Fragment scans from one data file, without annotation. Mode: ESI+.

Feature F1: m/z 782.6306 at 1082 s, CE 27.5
60.0809 : 4 | 81.0698 : 4 | 86.0963 : 17 | 93.0697 : 3 | 95.0855 : 3 | 124.9997 : 6 | 146.9815 : 10 | 184.0732 : 100 | 185.0768 : 3 | 437.3611 : 3

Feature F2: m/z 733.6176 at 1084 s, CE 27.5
57.0701 : 3 | 60.0810 : 3 | 71.0855 : 2 | 81.0698 : 3 | 86.0963 : 14 | 95.0854 : 4 | 124.9997 : 5 | 184.0732 : 100 | 411.3462 : 3 | 412.3493 : 4

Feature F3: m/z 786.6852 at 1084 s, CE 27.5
60.0809 : 3 | 86.0963 : 15 | 124.9996 : 6 | 184.0732 : 100 | 185.0770 : 4 | 266.2831 : 1 | 284.2947 : 3 | 340.3577 : 1 | 606.6183 : 2

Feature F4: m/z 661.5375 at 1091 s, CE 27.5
60.0809 : 4 | 71.0855 : 2 | 81.0698 : 2 | 86.0963 : 18 | 95.0855 : 3 | 109.1010 : 2 | 124.9997 : 7 | 184.0732 : 100 | 185.0767 : 3 | 661.5365 : 4

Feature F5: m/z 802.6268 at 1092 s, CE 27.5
60.0810 : 3 | 67.0541 : 2 | 81.0698 : 3 | 86.0963 : 13 | 95.0853 : 3 | 109.1010 : 3 | 124.9995 : 5 | 146.9817 : 2 | 184.0732 : 100 | 185.0763 : 4

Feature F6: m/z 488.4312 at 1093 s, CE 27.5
67.0542 : 40 | 74.0964 : 67 | 81.0697 : 100 | 123.1165 : 51 | 313.2734 : 51 | 453.3914 : 40

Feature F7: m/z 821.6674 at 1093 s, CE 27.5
59.0607 : 17 | 86.0963 : 25 | 146.9818 : 14 | 184.0732 : 100 | 821.6563 : 21

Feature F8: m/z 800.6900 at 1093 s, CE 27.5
60.0810 : 4 | 67.0545 : 3 | 81.0697 : 2 | 86.0963 : 13 | 124.9997 : 6 | 184.0732 : 100 | 185.0768 : 11 | 264.2682 : 23 | 265.2716 : 25 | 266.2750 : 8

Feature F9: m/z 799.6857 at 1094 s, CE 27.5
60.0808 : 3 | 86.0963 : 13 | 124.9999 : 5 | 184.0732 : 100 | 185.0772 : 3 | 252.2679 : 5 | 253.2716 : 3 | 264.2683 : 65 | 265.2715 : 42 | 282.2785 : 5

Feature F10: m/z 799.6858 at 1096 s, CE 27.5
60.0810 : 3 | 86.0963 : 13 | 124.9997 : 6 | 184.0732 : 100 | 185.0768 : 3 | 252.2685 : 5 | 264.2683 : 74 | 265.2716 : 47 | 282.2786 : 5 | 283.2813 : 3

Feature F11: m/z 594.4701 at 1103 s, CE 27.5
86.0963 : 8 | 125.0447 : 5 | 166.0475 : 4 | 184.0732 : 100 | 222.1844 : 5 | 310.3058 : 10 | 311.3132 : 9 | 376.2812 : 16 | 530.4538 : 5 | 594.4678 : 4

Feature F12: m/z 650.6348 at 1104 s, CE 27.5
60.0810 : 3 | 86.0963 : 13 | 124.9997 : 5 | 184.0732 : 100 | 185.0767 : 3 | 253.2712 : 2 | 264.2682 : 15 | 265.2716 : 21 | 266.2750 : 8 | 283.2820 : 2

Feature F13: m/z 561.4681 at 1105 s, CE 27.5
69.0447 : 18 | 133.0868 : 2 | 534.7042 : 2 | 561.4675 : 100

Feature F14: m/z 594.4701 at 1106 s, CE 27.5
86.0963 : 13 | 125.0446 : 9 | 166.0475 : 9 | 184.0732 : 100 | 222.1850 : 8 | 310.3064 : 16 | 311.3133 : 15 | 376.2815 : 31 | 488.4053 : 7 | 530.4539 : 9

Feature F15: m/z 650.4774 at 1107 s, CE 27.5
82.0650 : 5 | 184.0732 : 41 | 197.0806 : 8 | 252.2683 : 6 | 253.2715 : 8 | 264.2683 : 77 | 265.2716 : 100 | 266.2750 : 33 | 282.2790 : 7 | 283.2826 : 8

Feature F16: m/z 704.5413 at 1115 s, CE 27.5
60.0810 : 2 | 86.0963 : 11 | 87.0996 : 1 | 104.1068 : 1 | 124.9997 : 5 | 184.0732 : 100 | 185.0767 : 16

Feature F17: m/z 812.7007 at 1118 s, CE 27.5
60.0809 : 3 | 86.0963 : 12 | 104.1068 : 1 | 124.9996 : 5 | 184.0731 : 100 | 264.2683 : 2

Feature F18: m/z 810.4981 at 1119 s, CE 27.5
60.0809 : 3 | 67.0543 : 3 | 81.0698 : 3 | 86.0963 : 19 | 95.0854 : 3 | 109.1011 : 2 | 124.9997 : 6 | 146.9816 : 6 | 184.0732 : 100 | 264.2682 : 2

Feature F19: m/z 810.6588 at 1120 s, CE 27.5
60.0810 : 4 | 67.0543 : 3 | 81.0697 : 5 | 86.0963 : 18 | 93.0697 : 2 | 95.0854 : 5 | 124.9997 : 6 | 146.9816 : 5 | 184.0732 : 100 | 542.4536 : 2

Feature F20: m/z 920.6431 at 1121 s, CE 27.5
71.0729 : 14 | 86.0963 : 100 | 146.9816 : 47 | 167.0547 : 14 | 225.0431 : 21 | 239.0946 : 40 | 299.0618 : 13 | 652.6014 : 24 | 776.5903 : 40 | 835.6637 : 18

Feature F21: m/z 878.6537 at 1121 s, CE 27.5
184.0732 : 20 | 623.5023 : 37 | 652.5991 : 85 | 653.6019 : 35 | 737.6404 : 9 | 776.5913 : 89 | 777.5940 : 36 | 835.6648 : 100 | 836.6674 : 47 | 837.6711 : 9

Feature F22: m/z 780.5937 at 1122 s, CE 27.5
60.0810 : 3 | 86.0963 : 11 | 87.0996 : 1 | 95.0854 : 1 | 124.9997 : 4 | 132.1379 : 1 | 146.9815 : 2 | 184.0732 : 100 | 185.0767 : 14 | 264.2680 : 1

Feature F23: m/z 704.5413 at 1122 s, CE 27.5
60.0810 : 3 | 86.0963 : 10 | 87.0996 : 2 | 104.1068 : 1 | 124.9997 : 4 | 184.0732 : 100 | 185.0768 : 16

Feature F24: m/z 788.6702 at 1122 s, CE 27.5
60.0810 : 3 | 86.0963 : 13 | 124.9996 : 6 | 184.0732 : 100 | 185.0767 : 5

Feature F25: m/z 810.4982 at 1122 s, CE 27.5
60.0810 : 3 | 67.0543 : 3 | 81.0698 : 5 | 86.0963 : 20 | 91.0543 : 3 | 95.0854 : 5 | 124.9997 : 5 | 146.9816 : 5 | 184.0732 : 100 | 542.4520 : 3

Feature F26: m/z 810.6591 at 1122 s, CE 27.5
60.0810 : 4 | 67.0543 : 4 | 79.0541 : 2 | 81.0698 : 4 | 86.0963 : 21 | 95.0854 : 3 | 124.9997 : 7 | 146.9815 : 5 | 184.0732 : 100 | 185.0763 : 2

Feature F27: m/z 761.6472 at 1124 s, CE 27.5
60.0810 : 2 | 67.0543 : 2 | 81.0698 : 3 | 86.0963 : 12 | 95.0854 : 3 | 109.1011 : 2 | 124.9997 : 5 | 184.0732 : 100 | 185.0767 : 8 | 464.3812 : 2

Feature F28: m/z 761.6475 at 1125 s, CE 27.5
60.0810 : 3 | 67.0543 : 2 | 81.0698 : 3 | 86.0963 : 13 | 95.0854 : 3 | 124.9997 : 5 | 184.0732 : 100 | 185.0766 : 8 | 464.3799 : 2 | 466.3967 : 2

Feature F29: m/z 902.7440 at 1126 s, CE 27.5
67.0543 : 67 | 69.0698 : 36 | 79.0540 : 33 | 81.0698 : 76 | 83.0854 : 31 | 93.0697 : 42 | 95.0854 : 70 | 109.1009 : 36 | 125.0958 : 32 | 184.0733 : 100

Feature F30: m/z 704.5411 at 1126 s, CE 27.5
60.0810 : 3 | 86.0963 : 11 | 87.0996 : 2 | 104.1069 : 2 | 124.9997 : 5 | 184.0732 : 100 | 185.0768 : 16 | 186.0777 : 1

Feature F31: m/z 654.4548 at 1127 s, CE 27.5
67.0543 : 33 | 81.0698 : 35 | 86.0963 : 45 | 95.0854 : 29 | 109.1011 : 41 | 132.1382 : 30 | 146.9817 : 77 | 184.0732 : 91 | 472.3758 : 38 | 654.4538 : 100

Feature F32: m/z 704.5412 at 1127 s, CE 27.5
60.0809 : 2 | 86.0963 : 10 | 87.0995 : 1 | 104.1070 : 1 | 124.9997 : 4 | 184.0732 : 100 | 185.0768 : 16 | 186.0779 : 1

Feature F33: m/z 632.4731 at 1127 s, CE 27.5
82.0650 : 4 | 86.0963 : 4 | 184.0732 : 40 | 252.2683 : 8 | 262.2526 : 4 | 263.2561 : 5 | 264.2682 : 100 | 265.2717 : 7 | 282.2787 : 10 | 452.4092 : 14

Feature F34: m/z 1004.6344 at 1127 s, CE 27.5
86.0963 : 23 | 146.9814 : 12 | 184.0731 : 8 | 652.6003 : 18 | 776.5916 : 28 | 834.6774 : 100 | 835.6717 : 49

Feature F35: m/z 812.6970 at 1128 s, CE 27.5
60.0810 : 2 | 86.0963 : 12 | 124.9997 : 5 | 184.0732 : 100 | 264.2683 : 4

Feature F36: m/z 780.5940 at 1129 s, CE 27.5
60.0810 : 3 | 67.0542 : 1 | 81.0697 : 1 | 86.0963 : 12 | 87.0996 : 1 | 95.0854 : 1 | 104.1068 : 1 | 124.9996 : 4 | 184.0732 : 100 | 185.0767 : 14

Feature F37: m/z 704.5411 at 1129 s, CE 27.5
60.0809 : 2 | 86.0963 : 11 | 87.0993 : 1 | 104.1068 : 1 | 124.9996 : 5 | 184.0731 : 100 | 185.0767 : 15 | 186.0771 : 1

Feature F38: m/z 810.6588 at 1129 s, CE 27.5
60.0809 : 3 | 67.0543 : 3 | 81.0698 : 4 | 86.0963 : 20 | 93.0697 : 2 | 95.0853 : 4 | 109.1011 : 2 | 124.9997 : 6 | 146.9816 : 5 | 184.0732 : 100

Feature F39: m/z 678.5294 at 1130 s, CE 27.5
60.0810 : 3 | 71.0856 : 2 | 81.0698 : 3 | 86.0963 : 14 | 95.0854 : 3 | 124.9996 : 5 | 169.1011 : 2 | 184.0732 : 100 | 185.0770 : 3 | 439.3779 : 8

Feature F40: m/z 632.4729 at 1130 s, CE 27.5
82.0650 : 4 | 86.0963 : 5 | 184.0732 : 47 | 252.2684 : 9 | 262.2527 : 6 | 263.2560 : 9 | 264.2681 : 100 | 265.2718 : 8 | 282.2787 : 11 | 452.4092 : 13

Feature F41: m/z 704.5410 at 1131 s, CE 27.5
60.0810 : 2 | 86.0962 : 10 | 87.0995 : 1 | 124.9996 : 4 | 184.0732 : 100 | 185.0767 : 15 | 186.0777 : 1

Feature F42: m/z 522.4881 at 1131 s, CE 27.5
57.0701 : 3 | 81.0697 : 3 | 86.0963 : 9 | 95.0854 : 3 | 124.9995 : 3 | 184.0732 : 100 | 266.2837 : 3 | 284.2952 : 3 | 504.4783 : 3 | 522.4871 : 21

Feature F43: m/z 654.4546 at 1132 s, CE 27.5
67.0543 : 35 | 74.0965 : 34 | 81.0698 : 34 | 86.0963 : 35 | 109.1010 : 38 | 132.1383 : 31 | 146.9816 : 59 | 184.0733 : 55 | 472.3755 : 32 | 654.4545 : 100

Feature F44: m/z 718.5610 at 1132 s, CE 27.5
57.0702 : 3 | 60.0810 : 3 | 81.0698 : 4 | 86.0963 : 11 | 91.0541 : 2 | 95.0854 : 3 | 117.0697 : 2 | 124.9997 : 4 | 184.0732 : 100 | 439.3777 : 7

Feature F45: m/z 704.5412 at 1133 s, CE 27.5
60.0810 : 2 | 86.0963 : 9 | 87.0996 : 1 | 104.1068 : 2 | 124.9997 : 5 | 184.0732 : 100 | 185.0767 : 16 | 186.0773 : 1

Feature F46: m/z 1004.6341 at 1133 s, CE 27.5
86.0963 : 23 | 146.9812 : 13 | 652.5969 : 12 | 776.5878 : 24 | 834.6777 : 100 | 835.6724 : 50

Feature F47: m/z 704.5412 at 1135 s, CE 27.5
60.0810 : 2 | 86.0963 : 11 | 87.0996 : 2 | 104.1067 : 1 | 124.9997 : 5 | 184.0732 : 100 | 185.0767 : 15 | 186.0775 : 1

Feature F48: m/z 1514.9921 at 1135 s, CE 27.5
107.0853 : 6 | 109.1010 : 12 | 121.1010 : 7 | 263.2366 : 6 | 491.3722 : 27 | 531.4037 : 41 | 599.5021 : 100 | 600.5057 : 17 | 647.5024 : 9 | 899.4160 : 6

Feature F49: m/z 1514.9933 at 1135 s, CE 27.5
107.0854 : 7 | 109.1010 : 14 | 121.1010 : 7 | 491.3726 : 28 | 531.4037 : 39 | 597.1957 : 6 | 599.5021 : 100 | 600.5055 : 18 | 647.5022 : 9 | 899.4166 : 7

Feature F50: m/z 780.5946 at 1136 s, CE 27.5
60.0809 : 3 | 67.0543 : 1 | 81.0698 : 2 | 86.0963 : 12 | 91.0541 : 2 | 95.0853 : 2 | 104.1068 : 2 | 124.9997 : 6 | 184.0732 : 100 | 185.0768 : 14

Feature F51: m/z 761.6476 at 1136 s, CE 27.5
60.0809 : 3 | 67.0543 : 2 | 81.0698 : 2 | 86.0963 : 14 | 95.0854 : 3 | 109.1010 : 2 | 124.9997 : 5 | 184.0732 : 100 | 185.0767 : 7 | 464.3811 : 3

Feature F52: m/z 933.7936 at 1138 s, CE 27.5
67.0543 : 75 | 69.0700 : 59 | 79.0540 : 50 | 81.0698 : 92 | 91.0541 : 54 | 93.0697 : 66 | 95.0854 : 100 | 109.1009 : 61 | 184.0729 : 48 | 277.2152 : 50

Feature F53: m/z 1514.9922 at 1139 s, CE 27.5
107.0853 : 7 | 109.1010 : 12 | 121.1009 : 7 | 491.3724 : 29 | 531.4036 : 42 | 532.4064 : 7 | 599.5020 : 100 | 600.5054 : 17 | 647.5007 : 7 | 899.4175 : 6

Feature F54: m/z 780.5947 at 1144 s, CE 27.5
60.0809 : 3 | 67.0542 : 2 | 81.0697 : 2 | 86.0963 : 12 | 95.0854 : 2 | 109.1010 : 2 | 124.9996 : 5 | 146.9816 : 2 | 184.0732 : 100 | 185.0768 : 12

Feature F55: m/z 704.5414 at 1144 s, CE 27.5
60.0810 : 3 | 86.0963 : 11 | 87.0996 : 2 | 104.1069 : 2 | 124.9997 : 5 | 184.0732 : 100 | 185.0767 : 15 | 186.0775 : 1

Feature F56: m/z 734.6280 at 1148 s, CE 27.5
57.0701 : 2 | 60.0810 : 2 | 67.0543 : 2 | 81.0698 : 3 | 86.0963 : 9 | 95.0854 : 3 | 124.9997 : 4 | 184.0732 : 100 | 185.0769 : 2 | 467.4095 : 4

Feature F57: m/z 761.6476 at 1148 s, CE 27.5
60.0810 : 3 | 67.0543 : 2 | 81.0697 : 3 | 86.0963 : 14 | 95.0854 : 4 | 109.1011 : 2 | 124.9997 : 6 | 184.0732 : 100 | 185.0768 : 7 | 464.3809 : 2

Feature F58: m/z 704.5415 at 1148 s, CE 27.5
60.0810 : 2 | 86.0963 : 11 | 104.1069 : 1 | 109.1010 : 1 | 124.9995 : 4 | 184.0732 : 100 | 185.0769 : 14 | 186.0777 : 1 | 411.3093 : 1

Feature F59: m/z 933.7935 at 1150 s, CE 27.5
67.0543 : 100 | 69.0701 : 46 | 81.0699 : 100 | 83.0854 : 42 | 91.0544 : 45 | 93.0696 : 69 | 95.0852 : 93 | 109.1013 : 52 | 184.0727 : 63 | 277.2156 : 53

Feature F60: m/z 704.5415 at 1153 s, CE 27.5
60.0810 : 2 | 67.0544 : 1 | 86.0963 : 11 | 87.0996 : 2 | 104.1071 : 1 | 124.9997 : 5 | 184.0732 : 100 | 185.0768 : 14 | 411.3098 : 2

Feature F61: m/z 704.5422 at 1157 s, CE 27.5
60.0809 : 3 | 67.0543 : 3 | 86.0963 : 10 | 95.0855 : 2 | 109.1011 : 3 | 124.9995 : 4 | 184.0732 : 100 | 185.0768 : 12 | 383.2762 : 2 | 411.3088 : 4

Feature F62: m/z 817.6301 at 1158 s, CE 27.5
60.0810 : 4 | 81.0697 : 3 | 86.0963 : 14 | 87.0996 : 3 | 95.0854 : 3 | 124.9997 : 7 | 179.1430 : 3 | 184.0733 : 100 | 185.0768 : 19 | 186.0777 : 7

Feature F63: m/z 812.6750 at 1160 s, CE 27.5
60.0810 : 2 | 67.0543 : 2 | 81.0698 : 3 | 86.0963 : 11 | 93.0698 : 2 | 95.0854 : 3 | 109.1010 : 2 | 119.0853 : 1 | 124.9997 : 5 | 184.0732 : 100

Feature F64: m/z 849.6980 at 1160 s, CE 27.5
86.0964 : 22 | 95.0854 : 21 | 184.0732 : 100

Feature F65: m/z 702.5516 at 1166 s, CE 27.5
57.0701 : 3 | 67.0543 : 2 | 81.0698 : 4 | 86.0963 : 11 | 95.0854 : 4 | 109.1010 : 3 | 124.9997 : 4 | 184.0732 : 100 | 439.3780 : 7 | 451.3412 : 9

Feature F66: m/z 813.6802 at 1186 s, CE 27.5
57.0701 : 3 | 67.0543 : 3 | 81.0697 : 3 | 86.0963 : 12 | 95.0854 : 5 | 109.1010 : 3 | 124.9996 : 4 | 184.0732 : 100 | 467.4088 : 3 | 468.4121 : 4

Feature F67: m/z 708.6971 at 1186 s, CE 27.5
59.0606 : 100 | 60.0558 : 20 | 67.0543 : 3 | 74.0963 : 2 | 81.0699 : 3 | 91.0541 : 2 | 95.0854 : 3 | 109.1010 : 3 | 184.0734 : 5 | 264.2680 : 6

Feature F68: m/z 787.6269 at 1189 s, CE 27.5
57.0701 : 2 | 60.0809 : 3 | 67.0543 : 3 | 81.0698 : 4 | 86.0963 : 11 | 95.0854 : 5 | 124.9998 : 4 | 184.0732 : 100 | 185.0767 : 2 | 491.4082 : 3

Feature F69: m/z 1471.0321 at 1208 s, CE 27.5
107.0853 : 3 | 109.1011 : 5 | 121.1010 : 4 | 135.1166 : 3 | 274.9687 : 3 | 599.5027 : 8 | 600.5060 : 8 | 601.5174 : 100 | 602.5212 : 23 | 603.5276 : 6

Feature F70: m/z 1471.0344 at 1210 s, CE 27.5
107.0853 : 3 | 109.1010 : 5 | 121.1010 : 4 | 123.1167 : 2 | 135.1166 : 3 | 599.5024 : 8 | 600.5060 : 7 | 601.5175 : 100 | 602.5211 : 22 | 603.5284 : 6

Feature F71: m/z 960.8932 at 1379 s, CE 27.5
74.0963 : 1 | 102.1276 : 100 | 103.1308 : 2

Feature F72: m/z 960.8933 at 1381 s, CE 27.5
74.0963 : 3 | 102.1276 : 100 | 103.1309 : 2

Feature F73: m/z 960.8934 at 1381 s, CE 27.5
74.0963 : 3 | 98.3430 : 1 | 102.1276 : 100 | 103.1309 : 2

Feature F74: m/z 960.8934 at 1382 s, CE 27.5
74.0963 : 1 | 102.1276 : 100 | 103.1308 : 2

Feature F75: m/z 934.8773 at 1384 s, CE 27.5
69.0698 : 1 | 74.0963 : 5 | 102.1276 : 100 | 103.1310 : 1

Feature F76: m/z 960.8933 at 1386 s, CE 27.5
74.0963 : 4 | 75.0551 : 1 | 102.1276 : 100 | 103.1308 : 2

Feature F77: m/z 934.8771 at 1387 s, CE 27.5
67.0543 : 1 | 74.0964 : 5 | 75.0552 : 2 | 81.0697 : 1 | 95.0853 : 1 | 102.1276 : 100 | 103.1309 : 2

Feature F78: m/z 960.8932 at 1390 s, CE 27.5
71.0855 : 1 | 74.0963 : 4 | 95.0854 : 1 | 102.1276 : 100 | 103.1309 : 2 | 109.1012 : 1

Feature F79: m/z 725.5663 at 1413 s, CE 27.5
57.0701 : 2 | 59.0606 : 100 | 60.0558 : 14 | 60.0809 : 5 | 67.0543 : 2 | 71.0855 : 2 | 81.0698 : 3 | 95.0854 : 2 | 109.1011 : 3 | 383.2450 : 2

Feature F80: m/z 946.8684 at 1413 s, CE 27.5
67.0541 : 81 | 69.0697 : 65 | 81.0696 : 81 | 83.0853 : 61 | 88.1119 : 63 | 95.0852 : 100 | 102.1274 : 63 | 111.1168 : 53 | 135.1163 : 46

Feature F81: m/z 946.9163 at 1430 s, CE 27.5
67.0544 : 3 | 69.0701 : 3 | 74.0962 : 2 | 81.0697 : 5 | 83.0854 : 3 | 88.1121 : 4 | 95.0855 : 5 | 102.1276 : 100 | 109.1011 : 3 | 647.5938 : 2

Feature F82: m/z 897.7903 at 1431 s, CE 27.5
67.0543 : 80 | 69.0700 : 55 | 71.0855 : 51 | 81.0698 : 96 | 83.0853 : 49 | 85.1010 : 40 | 95.0854 : 100 | 97.1011 : 43 | 109.1011 : 72 | 184.0729 : 41

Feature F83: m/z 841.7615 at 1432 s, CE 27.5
67.0543 : 92 | 69.0699 : 72 | 71.0856 : 100 | 81.0698 : 92 | 95.0854 : 90 | 109.1010 : 98 | 184.0735 : 68 | 467.3723 : 85 | 493.3869 : 91 | 841.7599 : 64

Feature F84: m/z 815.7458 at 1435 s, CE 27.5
57.0701 : 3 | 60.0810 : 3 | 71.0855 : 2 | 81.0699 : 2 | 86.0963 : 12 | 109.1011 : 2 | 124.9997 : 5 | 184.0732 : 100 | 185.0768 : 2 | 467.3729 : 4

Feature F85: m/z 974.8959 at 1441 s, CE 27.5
81.0697 : 36 | 95.0853 : 26 | 102.1277 : 100

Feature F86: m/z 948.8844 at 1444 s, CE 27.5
67.0543 : 48 | 69.0699 : 42 | 71.0855 : 44 | 81.0698 : 57 | 83.0854 : 58 | 88.1119 : 37 | 95.0854 : 59 | 97.1010 : 54 | 102.1276 : 100 | 109.1010 : 55

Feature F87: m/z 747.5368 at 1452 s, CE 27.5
57.0700 : 55 | 81.0698 : 100 | 95.0853 : 55 | 284.2945 : 55 | 481.3629 : 72

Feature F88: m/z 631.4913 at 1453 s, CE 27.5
67.0542 : 44 | 81.0699 : 97 | 95.0855 : 100 | 105.0697 : 40 | 109.1011 : 83 | 145.1012 : 37 | 159.1167 : 38 | 173.1171 : 69 | 263.1616 : 60 | 399.3251 : 80

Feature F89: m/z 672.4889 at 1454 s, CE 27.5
81.0698 : 61 | 95.0854 : 56 | 109.1011 : 50 | 305.2440 : 100 | 396.3321 : 56

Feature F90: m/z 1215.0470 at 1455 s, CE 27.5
195.0991 : 37 | 196.1026 : 6 | 211.0939 : 3 | 563.4425 : 100 | 564.4459 : 92 | 565.4462 : 6 | 639.4970 : 7 | 640.5007 : 8

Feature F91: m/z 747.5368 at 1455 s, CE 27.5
81.0698 : 100 | 95.0855 : 54

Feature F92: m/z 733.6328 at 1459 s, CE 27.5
60.0809 : 63 | 67.0542 : 50 | 81.0698 : 85 | 95.0852 : 72 | 107.9667 : 65 | 109.1011 : 69 | 184.0732 : 100

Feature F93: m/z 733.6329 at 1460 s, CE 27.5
60.0810 : 56 | 67.0544 : 70 | 81.0697 : 69 | 95.0854 : 59 | 107.9667 : 55 | 109.1011 : 100 | 184.0733 : 100 | 383.2415 : 54 | 384.2448 : 65 | 468.3815 : 43

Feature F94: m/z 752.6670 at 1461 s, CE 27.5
57.0700 : 52 | 71.0856 : 43 | 81.0695 : 100 | 83.0855 : 48 | 95.0855 : 63 | 102.1274 : 84 | 109.1011 : 77 | 355.3346 : 49 | 356.3398 : 71 | 479.3728 : 49

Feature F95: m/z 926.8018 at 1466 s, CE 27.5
67.0543 : 77 | 69.0700 : 51 | 81.0698 : 83 | 95.0855 : 89 | 97.1010 : 51 | 109.1011 : 100 | 467.3733 : 84 | 493.3863 : 47 | 551.4664 : 58 | 577.4789 : 82

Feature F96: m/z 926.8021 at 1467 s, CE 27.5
67.0543 : 76 | 69.0698 : 62 | 81.0698 : 100 | 83.0854 : 56 | 95.0854 : 90 | 102.1277 : 57 | 109.1010 : 93 | 467.3726 : 59 | 493.3881 : 84 | 551.4656 : 81

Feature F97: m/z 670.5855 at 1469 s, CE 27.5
69.0698 : 33 | 81.0698 : 62 | 95.0853 : 100 | 102.1278 : 43 | 107.0852 : 41 | 109.1011 : 46 | 119.0852 : 43 | 121.1010 : 35 | 147.1167 : 38 | 219.2105 : 34

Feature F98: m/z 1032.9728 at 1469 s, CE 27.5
95.0855 : 72 | 102.1278 : 80 | 492.5529 : 100 | 493.5516 : 84 | 496.3983 : 68 | 509.5457 : 94 | 521.5825 : 70 | 524.4276 : 92 | 525.4315 : 83 | 735.6619 : 93

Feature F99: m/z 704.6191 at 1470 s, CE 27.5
59.0605 : 57 | 60.0558 : 68 | 81.0698 : 94 | 95.0854 : 100 | 109.1010 : 83 | 119.0854 : 56 | 121.1011 : 55 | 145.1009 : 59 | 147.1164 : 57 | 184.0732 : 87

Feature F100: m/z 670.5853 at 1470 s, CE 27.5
67.0542 : 39 | 81.0698 : 84 | 95.0854 : 100 | 102.1274 : 43 | 107.0854 : 69 | 109.1012 : 71 | 119.0855 : 44 | 121.1013 : 40 | 147.1171 : 43 | 397.2949 : 37

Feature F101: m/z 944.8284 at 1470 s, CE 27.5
67.0544 : 65 | 69.0699 : 63 | 71.0856 : 64 | 81.0697 : 100 | 83.0854 : 52 | 85.1011 : 45 | 93.0698 : 51 | 95.0855 : 87 | 533.4186 : 88 | 645.5424 : 67

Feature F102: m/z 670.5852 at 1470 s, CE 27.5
69.0698 : 42 | 81.0698 : 80 | 83.0852 : 43 | 95.0855 : 100 | 102.1278 : 49 | 107.0855 : 58 | 109.1011 : 85 | 119.0850 : 46 | 121.1008 : 52 | 147.1166 : 41

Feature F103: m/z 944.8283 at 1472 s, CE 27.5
67.0543 : 53 | 69.0697 : 47 | 71.0854 : 55 | 81.0698 : 100 | 83.0855 : 60 | 95.0853 : 62 | 97.1010 : 53 | 102.1276 : 50 | 109.1011 : 44 | 533.4176 : 86

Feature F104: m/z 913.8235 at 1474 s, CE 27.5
71.0854 : 75 | 81.0697 : 88 | 95.0853 : 100 | 98.3446 : 82

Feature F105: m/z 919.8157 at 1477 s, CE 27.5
67.0543 : 87 | 69.0699 : 97 | 71.0855 : 74 | 81.0699 : 96 | 83.0851 : 85 | 95.0855 : 100 | 97.1010 : 86 | 102.1275 : 75 | 534.4219 : 52

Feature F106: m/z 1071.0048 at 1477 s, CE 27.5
98.3467 : 2 | 102.1276 : 100 | 103.1309 : 3

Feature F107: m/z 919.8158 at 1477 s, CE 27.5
67.0544 : 93 | 69.0699 : 60 | 81.0697 : 100 | 83.0855 : 65 | 95.0852 : 91 | 102.1275 : 68 | 109.1012 : 60 | 533.4190 : 54 | 534.4223 : 73 | 620.5309 : 57

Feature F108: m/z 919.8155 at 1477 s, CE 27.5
67.0542 : 71 | 69.0698 : 66 | 71.0853 : 55 | 81.0699 : 100 | 95.0854 : 76 | 97.1011 : 60 | 102.1276 : 47 | 533.4182 : 53 | 534.4229 : 85 | 620.5270 : 59

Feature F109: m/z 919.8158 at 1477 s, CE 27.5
67.0544 : 72 | 69.0699 : 58 | 71.0855 : 52 | 81.0698 : 100 | 83.0854 : 81 | 95.0854 : 84 | 97.1012 : 86 | 102.1276 : 79 | 111.1167 : 49

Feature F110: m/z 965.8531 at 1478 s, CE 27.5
69.0697 : 39 | 71.0854 : 45 | 74.0964 : 100 | 81.0697 : 40 | 83.0852 : 38 | 85.1009 : 42 | 95.0853 : 41 | 97.1010 : 61 | 102.1275 : 46

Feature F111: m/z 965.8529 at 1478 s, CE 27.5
71.0855 : 92 | 74.0963 : 88 | 81.0697 : 92 | 97.1009 : 85 | 102.1275 : 100 | 111.1166 : 81

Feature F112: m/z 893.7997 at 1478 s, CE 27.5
67.0542 : 66 | 71.0854 : 67 | 81.0699 : 100 | 83.0853 : 63 | 95.0853 : 83 | 102.1276 : 86 | 109.1009 : 55 | 507.4013 : 52 | 508.4071 : 74

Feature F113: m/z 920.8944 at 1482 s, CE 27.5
67.0543 : 49 | 69.0036 : 47 | 69.0698 : 61 | 71.0855 : 69 | 81.0697 : 60 | 83.0854 : 70 | 95.0854 : 67 | 97.1011 : 71 | 102.1276 : 100 | 109.1009 : 53

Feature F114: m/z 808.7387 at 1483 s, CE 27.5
57.0701 : 57 | 59.0605 : 70 | 67.0543 : 59 | 69.0699 : 46 | 71.0854 : 52 | 81.0698 : 100 | 83.0854 : 53 | 95.0854 : 57 | 97.1011 : 56 | 109.1011 : 50

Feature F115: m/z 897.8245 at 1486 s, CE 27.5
81.0697 : 81 | 98.3447 : 100

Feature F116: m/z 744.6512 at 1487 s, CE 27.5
59.0606 : 48 | 81.0694 : 67 | 95.0854 : 100 | 109.1010 : 85

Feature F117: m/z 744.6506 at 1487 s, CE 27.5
81.0698 : 100 | 95.0856 : 92

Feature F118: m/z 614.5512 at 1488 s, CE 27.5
68.7642 : 42 | 89.0596 : 100 | 98.3464 : 36 | 133.0857 : 63 | 369.3508 : 98
